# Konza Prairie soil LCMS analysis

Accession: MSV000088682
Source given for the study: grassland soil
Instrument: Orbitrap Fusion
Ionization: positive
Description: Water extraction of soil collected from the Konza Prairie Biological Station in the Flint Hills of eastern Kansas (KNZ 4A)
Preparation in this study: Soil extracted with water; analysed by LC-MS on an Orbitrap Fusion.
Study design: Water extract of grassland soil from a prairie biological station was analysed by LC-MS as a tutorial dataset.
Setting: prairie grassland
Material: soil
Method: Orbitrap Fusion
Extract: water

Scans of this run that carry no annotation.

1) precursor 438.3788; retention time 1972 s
strong (>30%): 88.975 132.978
medium (5-30%): 70.979 56.892 84.955 239.118 116.981 177.084 130.887 195.040 111.106 135.094
weak (<5%): 297.177 341.290 150.997 325.101 123.017 289.131 253.071 328.038 73.050 350.022

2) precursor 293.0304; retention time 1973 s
strong (>30%): 290.955 272.968
medium (5-30%): 261.053 148.947 275.070 173.063 81.024 233.100
weak (<5%): 94.981 162.943 107.055 161.091 66.932 145.161 135.046 186.995 136.937 146.968 217.055 252.972 231.099 247.087

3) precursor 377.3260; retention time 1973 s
strong (>30%): 88.025 88.968 317.057 57.021 285.052 133.068 176.983
medium (5-30%): 70.948 313.053 359.026 273.114 148.966 345.228 279.037 327.071 216.963 230.036 314.174 122.926 85.079 119.996 212.927

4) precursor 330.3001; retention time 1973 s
strong (>30%): 95.066 149.059 109.080 80.996 97.061 91.073 82.989 69.015 123.104 111.099 151.114 245.173 141.084 137.140 235.245 224.928 70.944 330.299 253.163 147.082 133.149 175.121

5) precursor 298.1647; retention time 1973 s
strong (>30%): 193.038
medium (5-30%): 151.930 197.065 169.027 221.081
weak (<5%): 59.948 266.076 206.056 234.016 195.033 239.036 178.982 180.059 166.964 95.034 137.012 252.014 109.027 154.051 238.097

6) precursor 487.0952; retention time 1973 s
strong (>30%): 140.097 243.151 214.943
medium (5-30%): 197.107 198.073 334.170 356.019 169.088 214.170 248.930 281.069 179.016 409.332 112.081 169.936 285.246 83.965 338.050 299.938 225.175 227.047 373.122

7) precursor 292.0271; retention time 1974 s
strong (>30%): 290.027 271.959
weak (<5%): 252.014 159.965

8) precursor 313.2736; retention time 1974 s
strong (>30%): 90.945 148.856
medium (5-30%): 95.042 109.068 80.954 68.931 83.012 56.904 97.072 123.011 71.045 120.974 66.945
weak (<5%): 111.083 85.021 98.902 147.038 137.085 161.047 162.994 133.086 221.087

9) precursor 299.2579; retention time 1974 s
strong (>30%): 108.999 94.991 193.983 81.002 68.883 268.188 56.930 82.957 84.975 193.031 123.015 97.045 267.169 70.948 135.021 147.099 281.178 133.110
medium (5-30%): 120.970 137.109 239.002 113.080

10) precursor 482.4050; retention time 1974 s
strong (>30%): 88.866 132.927
medium (5-30%): 227.228 71.003 57.013 214.142 285.173 85.054 229.085 429.281 184.222 193.186 83.037 96.919 418.325 450.355 341.106 401.348 116.955 224.117 183.031 211.149

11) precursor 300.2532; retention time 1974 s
strong (>30%): 56.929 70.922 210.185 68.988 97.056 84.997 95.009 83.022 134.899 80.982 149.129 121.010 108.967
medium (5-30%): 163.053 247.183 66.925 139.137 265.079 177.093 184.033 219.103 204.108

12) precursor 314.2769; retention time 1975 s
strong (>30%): 90.911 91.958 148.926 149.938 56.966
medium (5-30%): 108.989 85.037 71.047 282.225 82.991 254.102 95.050 137.036 80.973 151.904 233.220 123.066 135.959 96.055 179.960 97.060 128.048

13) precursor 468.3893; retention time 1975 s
strong (>30%): 88.977 132.943 271.180 56.943
medium (5-30%): 197.219 85.002 181.196 257.165 283.172 313.051 341.162 175.006 415.202 351.238 145.114 211.037 237.002 177.036 147.136 127.029 369.308 199.112

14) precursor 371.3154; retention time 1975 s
strong (>30%): 129.027 268.168 110.993 101.021
medium (5-30%): 147.007 123.000 339.232 292.991 70.877 311.159 82.938 264.022 56.912 231.086 248.050 201.057 251.094 289.226 203.248 235.144 94.913 236.793

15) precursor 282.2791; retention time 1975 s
strong (>30%): 82.958 68.954 250.148 133.989 222.048 121.088 95.071 217.996 264.202 97.058 81.078 70.931 135.074 111.063 265.108 107.064 247.044
medium (5-30%): 232.982 207.921 149.135 211.040 114.095

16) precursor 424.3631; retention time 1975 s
strong (>30%): 89.023 132.917 70.932
medium (5-30%): 102.930 148.970 84.957 406.195 153.016 239.255 275.124 99.088 332.143 310.998 229.002 343.260 319.168 207.179 378.031 235.033 95.077 125.039 255.190

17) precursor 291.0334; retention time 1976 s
strong (>30%): 288.980
medium (5-30%): 270.906
weak (<5%): 250.987 161.040 173.050

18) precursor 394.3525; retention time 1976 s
strong (>30%): 88.984 132.964 56.902
medium (5-30%): 71.025 85.000 194.970 151.055 177.064 362.311 330.252 106.925
weak (<5%): 97.062 376.320 317.145 98.931 313.143 359.220 345.176 377.148 334.281 271.093 201.110

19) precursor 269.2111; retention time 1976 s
strong (>30%): 56.896 84.983 132.988 154.973 81.030 95.108 97.032 83.035 108.960
medium (5-30%): 107.120 223.032 121.077 237.056 149.068 135.080 92.960 205.113 66.913 123.091 111.032 152.979 147.084

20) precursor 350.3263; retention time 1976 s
strong (>30%): 88.943 57.000
medium (5-30%): 150.964 85.019 318.231 133.130 290.207 207.032 332.150 315.171 286.042 115.034
weak (<5%): 107.043 306.012 129.101 82.943 148.908 97.034 287.116 300.080 333.186 288.193

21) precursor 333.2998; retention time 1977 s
strong (>30%): 115.984 88.989 301.143 315.080
medium (5-30%): 227.128 107.019 109.008 269.158 70.998 241.122 286.900 82.958 106.021 135.041 243.087 255.140 150.958 257.080 259.104 316.018 186.936 119.041

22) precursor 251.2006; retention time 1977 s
strong (>30%): 218.987 94.982 104.973 140.839 190.989 80.998 148.846 56.893 109.055 67.050 147.111
medium (5-30%): 233.188 145.033 135.025 123.018 173.018 119.010 189.101 133.057 106.994 163.048 121.008

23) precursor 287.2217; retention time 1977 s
strong (>30%): 135.029 229.008 94.944 82.955 120.976 108.969 149.043 223.047 107.039 96.975 111.134 208.018 255.018 85.085 137.088
medium (5-30%): 123.026 125.019 269.082 70.984 138.981 209.132 93.096

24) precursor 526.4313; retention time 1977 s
strong (>30%): 88.939 133.076 227.217
medium (5-30%): 70.921 455.185 140.940 237.247 311.214 176.927 87.121 85.102 331.221 170.222 175.002 148.950 222.101 112.054 173.083 283.021 329.085 287.166 299.185

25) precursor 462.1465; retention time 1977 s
strong (>30%): 358.906 341.070
medium (5-30%): 149.022 90.990 166.972 225.058 324.979 73.039 356.916 373.092 429.079 345.186
weak (<5%): 340.270 99.977 342.883 240.950 275.051 381.108 147.119 326.998 124.982 364.199

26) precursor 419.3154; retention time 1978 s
strong (>30%): 148.865 419.310
medium (5-30%): 70.946 118.936 56.915 84.971 201.061 387.109 129.018 108.950 401.115
weak (<5%): 147.101 166.956 130.124 127.972 110.974 313.217 230.999 312.088 130.916 162.900 251.098

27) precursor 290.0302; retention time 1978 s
strong (>30%): 288.135 270.036
weak (<5%): 250.147 160.067

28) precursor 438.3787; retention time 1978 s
strong (>30%): 88.969 133.045
medium (5-30%): 71.105 56.978 177.142 84.952 238.961 195.073 151.162 97.078 226.991 213.026 323.101 68.909 99.103 110.993
weak (<5%): 72.982 301.111 375.198 205.107 82.928 109.045

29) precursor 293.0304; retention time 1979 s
strong (>30%): 290.969 272.986
medium (5-30%): 260.995 149.061 80.992 95.049 275.120 247.081 233.085 130.977 109.028
weak (<5%): 66.928 173.040 252.979 162.961 159.101 56.955 122.927 135.016 229.022 133.085 118.986

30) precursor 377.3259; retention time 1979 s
strong (>30%): 87.969 89.014 345.209
medium (5-30%): 359.096 186.991 313.092 230.130 317.238 242.039 149.127 300.124 85.036 150.901 269.090 120.026 267.114 299.020 177.043 260.132 57.007 196.003 70.939
